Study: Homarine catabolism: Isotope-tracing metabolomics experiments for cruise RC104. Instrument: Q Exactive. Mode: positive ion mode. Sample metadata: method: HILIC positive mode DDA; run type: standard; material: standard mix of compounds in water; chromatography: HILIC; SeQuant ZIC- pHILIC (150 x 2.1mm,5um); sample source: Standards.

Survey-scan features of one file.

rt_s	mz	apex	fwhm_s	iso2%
469	143.011	1.6e4	9	-
469	213.094	1.6e4	54	-
469	206.123	1.6e4	17	-
469	358.078	1.5e4	23	-
469	225.029	1.3e4	20	-
469	204.082	1.2e4	10	-
469	98.060	1.2e4	10	-
469	271.999	1.2e4	9	-
470	204.070	2.9e4	8	-
470	177.055	1.3e4	18	-
470	149.953	1.2e4	9	-
470	192.175	1.2e4	9	-
472	95.050	1.9e4	16	-
472	290.269	1.9e4	20	-
472	395.153	1.8e4	12	-
472	708.511	1.4e4	14	-
473	106.053	2.7e4	10	-
473	111.039	2.6e4	15	-
473	100.040	2.5e4	85	-
473	99.056	1.5e4	32	-
473	196.080	1.4e4	41	-
473	97.085	8.9e3	30	-
475	244.105	3.4e4	21	-
475	176.066	2.1e4	15	-
475	111.056	2.0e4	42	-
476	117.114	2.3e4	29	-
476	384.403	2.0e4	12	-
476	129.102	1.9e4	18	-
477	103.131	2.6e4	33	-
477	319.111	2.5e4	12	-
477	179.162	1.1e4	41	-
478	80.050	3.3e4	30	-
478	66.035	2.7e4	81	-
478	203.852	2.3e4	15	-
478	197.129	2.3e4	12	-
478	173.129	2.0e4	8	-
478	234.185	1.7e4	9	-
478	143.154	1.2e4	27	-
478	169.097	1.1e4	9	-
479	69.071	2.4e4	14	-
